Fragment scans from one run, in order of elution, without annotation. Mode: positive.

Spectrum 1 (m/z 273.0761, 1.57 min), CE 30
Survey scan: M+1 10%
141.0340 <1000>

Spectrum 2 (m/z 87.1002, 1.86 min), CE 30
55.9046 <15> | 69.0700 <162> | 70.0733 <76> | 87.1001 <1000>

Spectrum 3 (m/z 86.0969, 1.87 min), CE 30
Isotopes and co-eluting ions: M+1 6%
53.2700 <33> | 69.0699 <98> | 86.0969 <1000>

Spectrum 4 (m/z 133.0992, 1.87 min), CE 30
86.0969 <224> | 87.1001 <1000>

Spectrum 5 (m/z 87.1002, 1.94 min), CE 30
69.0699 <1000> | 70.0734 <141> | 72.9370 <130> | 77.9990 <81> | 87.1001 <620>

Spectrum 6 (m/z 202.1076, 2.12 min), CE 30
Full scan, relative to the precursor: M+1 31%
70.0288 <147> | 70.0650 <48> | 74.0235 <58> | 82.0657 <82> | 84.0448 <78> | 84.0811 <56> | 86.0968 <125> | 114.9560 <47> | 128.0707 <1000> | 156.0657 <314> | 156.1016 <234> | 175.1193 <129> | 178.9597 <53> | 202.1077 <598>

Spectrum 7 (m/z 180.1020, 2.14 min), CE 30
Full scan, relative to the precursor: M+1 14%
162.0914 <13> | 180.1019 <1000>

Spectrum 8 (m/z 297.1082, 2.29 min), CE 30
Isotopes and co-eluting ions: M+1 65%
84.0812 <271> | 85.0401 <231> | 88.0397 <384> | 136.0759 <759> | 147.1127 <268> | 151.0755 <309> | 165.0547 <672> | 182.0814 <1000> | 216.0662 <247> | 237.0879 <254> | 251.1027 <758> | 262.0711 <397> | 279.0983 <241> | 297.1056 <452>

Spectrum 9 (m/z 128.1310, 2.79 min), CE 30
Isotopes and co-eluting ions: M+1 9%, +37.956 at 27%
100.1141 <26> | 108.0857 <50> | 109.0920 <48> | 110.0980 <8> | 128.1310 <1000>

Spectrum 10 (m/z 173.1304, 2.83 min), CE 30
126.1185 <144> | 127.1247 <1000> | 173.1302 <96>

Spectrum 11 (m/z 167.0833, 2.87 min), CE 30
120.0808 <154> | 121.0842 <1000> | 132.0524 <47>

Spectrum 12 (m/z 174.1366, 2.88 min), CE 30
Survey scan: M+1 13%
127.1248 <162> | 128.1310 <1000> | 174.1367 <110>

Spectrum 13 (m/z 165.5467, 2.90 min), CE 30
120.0808 <1000>

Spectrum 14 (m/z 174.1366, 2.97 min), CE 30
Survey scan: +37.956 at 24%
127.1247 <165> | 128.1310 <1000> | 174.1374 <105>

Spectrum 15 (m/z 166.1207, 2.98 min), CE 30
120.0808 <1000>

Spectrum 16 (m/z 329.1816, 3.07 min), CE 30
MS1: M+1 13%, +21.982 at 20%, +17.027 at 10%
70.0652 <1000> | 72.0808 <256> | 84.0812 <295> | 86.0970 <221> | 182.0926 <346> | 212.1033 <212> | 215.1400 <592> | 225.1227 <614> | 253.1181 <318> | 295.1292 <737> | 311.1315 <312> | 311.1719 <402> | 312.1550 <725> | 329.1847 <650>

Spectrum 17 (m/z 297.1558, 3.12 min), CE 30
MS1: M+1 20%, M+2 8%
70.0651 <148> | 72.0806 <95> | 84.0812 <457> | 86.0967 <123> | 126.0550 <317> | 126.0914 <108> | 130.0866 <300> | 140.0820 <138> | 150.1029 <205> | 192.1133 <1000> | 194.1281 <102> | 237.1349 <421> | 255.1456 <833> | 279.1438 <246>

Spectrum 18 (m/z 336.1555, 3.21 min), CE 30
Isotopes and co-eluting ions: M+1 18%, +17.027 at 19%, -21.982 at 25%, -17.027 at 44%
70.0284 <68> | 70.0652 <180> | 72.0811 <92> | 74.0597 <76> | 84.0812 <440> | 86.0972 <156> | 110.0711 <335> | 147.1132 <72> | 156.0768 <1000> | 181.0858 <771> | 211.0260 <104> | 232.9206 <86> | 273.1232 <214> | 336.1589 <745>

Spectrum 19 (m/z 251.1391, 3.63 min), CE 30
60.0446 <111> | 70.0653 <174> | 72.0807 <89> | 84.0813 <371> | 86.0967 <119> | 94.0654 <66> | 110.0709 <84> | 130.0867 <80> | 134.0958 <79> | 137.1442 <60> | 148.1119 <293> | 192.1019 <247> | 209.8812 <124> | 251.1385 <1000>

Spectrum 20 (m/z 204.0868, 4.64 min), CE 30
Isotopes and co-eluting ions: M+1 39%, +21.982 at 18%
72.0808 <165> | 84.0813 <49> | 98.0601 <48> | 140.0706 <265> | 158.0813 <1000>

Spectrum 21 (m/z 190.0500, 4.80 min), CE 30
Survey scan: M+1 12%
172.0394 <12> | 190.0499 <1000>

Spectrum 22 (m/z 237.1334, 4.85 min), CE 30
120.0808 <500> | 166.0864 <1000> | 191.1179 <82>

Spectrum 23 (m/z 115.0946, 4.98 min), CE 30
52.0709 <45> | 69.0699 <126> | 70.0655 <48> | 70.0735 <57> | 73.9375 <41> | 80.0576 <61> | 115.0948 <1000>

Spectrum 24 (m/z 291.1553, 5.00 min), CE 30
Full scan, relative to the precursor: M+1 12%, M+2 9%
58.0654 <87> | 84.0813 <52> | 86.0605 <439> | 86.0970 <125> | 104.0709 <49> | 132.0656 <1000> | 132.1022 <48> | 147.0445 <54> | 158.1181 <85> | 199.1440 <62> | 227.1389 <60> | 245.1498 <636> | 273.1346 <187> | 291.1577 <589>

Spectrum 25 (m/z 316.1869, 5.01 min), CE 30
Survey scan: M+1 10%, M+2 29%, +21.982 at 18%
60.0446 <128> | 70.0652 <1000> | 72.0807 <137> | 84.0814 <202> | 86.0969 <420> | 109.0285 <69> | 129.1021 <96> | 130.0866 <64> | 132.1020 <70> | 147.1130 <54> | 157.0975 <497> | 185.0922 <487> | 229.1550 <656> | 316.1902 <694>

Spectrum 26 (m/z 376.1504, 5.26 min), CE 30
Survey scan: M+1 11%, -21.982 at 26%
70.0288 <341> | 70.0652 <346> | 72.0809 <148> | 84.0812 <261> | 86.0969 <311> | 99.0556 <152> | 107.0493 <257> | 116.0707 <305> | 136.0756 <106> | 188.0707 <208> | 205.0975 <272> | 233.0924 <676> | 261.0872 <496> | 376.1478 <1000>

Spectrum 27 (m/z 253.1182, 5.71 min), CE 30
70.0651 <616> | 84.0813 <663> | 86.0969 <763> | 89.0601 <292> | 95.0855 <240> | 110.0714 <241> | 120.0809 <1000> | 162.0552 <634> | 189.1027 <560> | 207.1133 <244> | 208.0607 <955> | 208.9516 <565> | 244.1649 <403> | 253.1162 <810>

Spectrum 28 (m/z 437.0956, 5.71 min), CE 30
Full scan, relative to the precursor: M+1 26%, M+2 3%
230.0426 <1000>

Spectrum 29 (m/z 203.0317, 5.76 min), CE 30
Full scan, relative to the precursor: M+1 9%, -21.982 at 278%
86.0967 <614> | 121.0644 <111> | 149.0965 <118> | 174.8262 <149> | 203.0321 <1000>

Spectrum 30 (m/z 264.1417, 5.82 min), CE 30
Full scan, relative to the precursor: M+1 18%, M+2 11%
66.0327 <6> | 70.0651 <7> | 84.0812 <9> | 86.0970 <8> | 116.0707 <7> | 175.0867 <17> | 208.7702 <14> | 246.1322 <8> | 247.0765 <6> | 249.1181 <10> | 264.1418 <1000>

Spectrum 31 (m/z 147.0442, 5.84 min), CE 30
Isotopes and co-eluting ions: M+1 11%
64.0007 <80> | 84.0813 <103> | 91.0546 <241> | 119.0492 <1000> | 147.0442 <994>

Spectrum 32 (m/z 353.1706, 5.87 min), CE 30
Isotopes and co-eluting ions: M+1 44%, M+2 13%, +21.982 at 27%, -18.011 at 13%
70.0653 <57> | 84.0813 <1000> | 86.0968 <71> | 102.0549 <47> | 123.0441 <116> | 129.1023 <199> | 130.0864 <67> | 136.0756 <57> | 189.1235 <170> | 248.1282 <680> | 311.1603 <104> | 335.1601 <135> | 353.1707 <387>

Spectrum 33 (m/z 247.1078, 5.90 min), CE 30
84.0812 <180> | 86.0970 <745> | 87.1002 <317> | 120.0808 <629> | 144.0807 <114> | 156.0809 <1000> | 170.0600 <113> | 174.0918 <209> | 183.1196 <121> | 192.1349 <124> | 219.1498 <117> | 229.0975 <176> | 230.0816 <525> | 247.1071 <614>

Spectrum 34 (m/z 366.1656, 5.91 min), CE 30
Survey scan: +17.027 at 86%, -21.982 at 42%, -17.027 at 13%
70.0651 <269> | 72.0806 <209> | 84.0813 <335> | 86.0969 <462> | 102.0551 <520> | 110.0714 <126> | 116.0712 <120> | 120.0807 <323> | 129.1023 <150> | 155.0816 <167> | 166.0863 <415> | 173.0924 <847> | 201.0872 <1000> | 366.1687 <168>

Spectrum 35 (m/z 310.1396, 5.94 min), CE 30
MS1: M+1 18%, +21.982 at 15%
70.0652 <114> | 72.0809 <81> | 84.0814 <262> | 86.0970 <155> | 126.0917 <67> | 130.0865 <92> | 146.0275 <113> | 162.0915 <498> | 188.0705 <101> | 205.0979 <204> | 206.0809 <215> | 275.1026 <1000> | 293.1140 <295> | 310.1422 <861>

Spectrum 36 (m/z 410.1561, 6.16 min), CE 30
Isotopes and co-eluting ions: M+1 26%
70.0651 <339> | 84.0448 <318> | 84.0813 <321> | 86.0969 <388> | 120.0807 <673> | 130.0499 <625> | 166.0864 <774> | 186.0917 <453> | 232.0963 <273> | 245.0770 <325> | 295.1292 <672> | 364.1496 <330> | 392.1415 <264> | 410.1530 <1000>

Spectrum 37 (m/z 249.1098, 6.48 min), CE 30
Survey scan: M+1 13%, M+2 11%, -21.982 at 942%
51.0429 <11> | 70.0652 <12> | 84.0808 <11> | 86.0968 <30> | 111.0437 <29> | 130.0657 <16> | 232.0605 <13> | 249.1097 <1000>

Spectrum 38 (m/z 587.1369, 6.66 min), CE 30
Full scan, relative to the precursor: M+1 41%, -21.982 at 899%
70.0652 <714> | 72.0808 <214> | 84.0448 <135> | 84.0811 <348> | 86.0968 <375> | 110.0712 <261> | 116.0706 <89> | 120.0805 <101> | 129.1024 <177> | 130.0863 <124> | 497.1033 <143> | 515.7750 <103> | 569.1278 <1000> | 587.1362 <831>

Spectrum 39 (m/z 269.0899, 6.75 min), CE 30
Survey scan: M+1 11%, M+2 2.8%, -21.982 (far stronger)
269.0230 <5> | 269.0900 <1000> | 269.1257 <15>

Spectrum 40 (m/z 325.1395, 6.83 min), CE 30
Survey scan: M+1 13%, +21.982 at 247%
69.0698 <88> | 70.0652 <263> | 72.0808 <226> | 81.0343 <140> | 84.0812 <289> | 86.0968 <530> | 96.0446 <112> | 120.0811 <149> | 129.1029 <115> | 132.1016 <91> | 166.0979 <127> | 191.0818 <843> | 307.1285 <383> | 325.1373 <1000>

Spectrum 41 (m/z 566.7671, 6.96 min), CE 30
296.0637 <300> | 326.0742 <389> | 338.0742 <351> | 350.0737 <458> | 380.0845 <722> | 392.0846 <449> | 410.0954 <535> | 428.1062 <722> | 470.1167 <457> | 482.1160 <385> | 500.1271 <490> | 512.1273 <1000> | 530.1377 <769> | 548.1484 <591>

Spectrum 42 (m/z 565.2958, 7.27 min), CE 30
295.0602 <412> | 325.0706 <438> | 337.0706 <365> | 349.0705 <601> | 361.0696 <268> | 379.0813 <616> | 391.0811 <624> | 409.0919 <667> | 427.1026 <1000> | 481.1130 <412> | 499.1237 <430> | 511.1238 <938> | 529.1343 <719> | 547.1448 <407>

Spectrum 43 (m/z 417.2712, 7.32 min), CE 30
255.0651 <1000>

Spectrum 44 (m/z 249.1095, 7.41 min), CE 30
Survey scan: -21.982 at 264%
87.0622 <12> | 103.8541 <12> | 120.0813 <14> | 158.8511 <10> | 162.0921 <11> | 208.8322 <34> | 231.0998 <29> | 236.8297 <11> | 249.1096 <1000>

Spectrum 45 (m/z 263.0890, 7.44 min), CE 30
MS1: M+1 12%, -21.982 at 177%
56.0494 <6> | 70.0649 <10> | 84.0810 <12> | 95.9598 <5> | 104.0529 <13> | 120.0804 <11> | 135.0070 <6> | 177.0544 <8> | 215.0899 <7> | 263.0890 <1000>

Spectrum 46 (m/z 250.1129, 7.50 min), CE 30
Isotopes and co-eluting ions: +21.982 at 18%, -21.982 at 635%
70.0647 <17> | 198.2136 <19> | 210.0095 <51> | 250.1132 <1000>

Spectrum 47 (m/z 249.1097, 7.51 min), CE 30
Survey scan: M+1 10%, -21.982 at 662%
249.1096 <1000>

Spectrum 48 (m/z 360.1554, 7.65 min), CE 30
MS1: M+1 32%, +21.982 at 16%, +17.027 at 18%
70.0288 <453> | 70.0652 <546> | 72.0807 <167> | 86.0969 <468> | 116.0706 <351> | 120.0806 <184> | 189.1026 <436> | 215.1395 <601> | 217.0975 <471> | 217.1339 <172> | 243.1335 <248> | 245.0921 <665> | 245.1283 <251> | 360.1525 <1000>

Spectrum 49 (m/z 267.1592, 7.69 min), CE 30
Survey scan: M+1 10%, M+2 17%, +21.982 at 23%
57.0702 <167> | 81.0702 <178> | 84.0811 <146> | 86.0965 <229> | 95.0497 <160> | 95.0859 <203> | 135.0803 <158> | 149.0962 <112> | 189.1280 <149> | 203.1423 <141> | 208.8097 <305> | 231.1385 <123> | 249.1484 <266> | 267.1587 <1000>

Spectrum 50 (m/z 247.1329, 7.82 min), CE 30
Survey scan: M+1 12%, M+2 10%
105.0700 <190> | 111.0439 <179> | 119.0856 <167> | 121.1014 <103> | 131.0849 <138> | 145.1016 <245> | 159.0805 <207> | 159.1170 <230> | 187.1133 <117> | 199.1122 <237> | 201.1293 <109> | 210.2647 <158> | 229.1245 <138> | 247.1331 <1000>

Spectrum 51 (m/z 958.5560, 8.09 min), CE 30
69.9855 <68> | 70.0653 <159> | 72.0809 <182> | 84.0811 <94> | 86.0971 <137> | 213.1594 <80> | 300.1582 <79> | 328.1862 <126> | 502.7955 <65> | 958.5607 <1000>

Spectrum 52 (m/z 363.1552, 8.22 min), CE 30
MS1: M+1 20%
70.0651 <162> | 72.0807 <115> | 84.0812 <100> | 86.0970 <169> | 152.0707 <357> | 166.0863 <404> | 194.0813 <1000> | 209.1893 <104> | 275.1402 <88> | 303.1334 <103> | 317.1507 <80> | 345.1032 <67> | 345.1444 <286> | 363.1525 <564>

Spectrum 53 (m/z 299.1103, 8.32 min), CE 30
50.9139 <126> | 70.0652 <165> | 84.0811 <171> | 86.0970 <228> | 96.1334 <146> | 97.0278 <133> | 299.1090 <1000>

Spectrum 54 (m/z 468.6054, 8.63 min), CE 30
72.0808 <277> | 145.0285 <242> | 147.0441 <426> | 177.0547 <1000> | 178.0581 <55> | 204.1020 <627> | 234.1124 <424> | 274.1913 <85> | 275.1746 <120> | 292.2019 <514> | 304.2020 <62> | 305.1851 <72> | 322.2123 <328> | 451.2262 <52>

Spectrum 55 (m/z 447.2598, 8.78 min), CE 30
271.0600 <1000> | 272.0634 <43>

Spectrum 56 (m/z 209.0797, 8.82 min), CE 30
55.0182 <1000> | 73.9116 <317> | 95.0852 <336> | 107.0853 <442> | 121.0644 <365> | 121.1012 <442> | 125.0602 <340> | 131.0861 <386> | 145.1004 <370> | 149.0960 <771> | 163.1115 <440> | 163.1484 <553> | 177.0546 <454> | 185.9881 <438>

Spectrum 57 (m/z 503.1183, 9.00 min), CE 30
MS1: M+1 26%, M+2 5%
255.0651 <1000>

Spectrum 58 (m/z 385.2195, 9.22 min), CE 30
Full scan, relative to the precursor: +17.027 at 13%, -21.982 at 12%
70.0650 <16> | 72.0806 <8> | 84.0812 <13> | 86.0966 <17> | 99.0923 <6> | 116.0701 <8> | 120.0808 <8> | 129.1023 <6> | 131.8473 <6> | 229.1510 <7> | 252.1698 <7> | 337.1035 <6> | 339.1069 <7> | 385.2192 <1000>

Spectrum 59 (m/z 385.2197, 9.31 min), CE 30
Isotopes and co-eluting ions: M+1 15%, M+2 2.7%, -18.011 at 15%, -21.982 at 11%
70.0649 <6> | 86.0971 <6> | 151.0388 <5> | 209.8876 <6> | 367.2091 <6> | 385.2198 <1000>

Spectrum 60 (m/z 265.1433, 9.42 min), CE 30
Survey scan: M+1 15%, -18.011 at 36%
55.0542 <134> | 67.9656 <112> | 72.0807 <379> | 161.0951 <131> | 175.0770 <177> | 203.1066 <256> | 229.1223 <255> | 247.1346 <448> | 265.1411 <1000>

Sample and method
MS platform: Thermo Q Exactive Orbitrap
Study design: Mouse intestinal contents were profiled by untargeted metabolomics to see how enterotoxigenic Bacteroides fragilis and its toxin BFT change the gut metabolome.
Run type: pooled QC
This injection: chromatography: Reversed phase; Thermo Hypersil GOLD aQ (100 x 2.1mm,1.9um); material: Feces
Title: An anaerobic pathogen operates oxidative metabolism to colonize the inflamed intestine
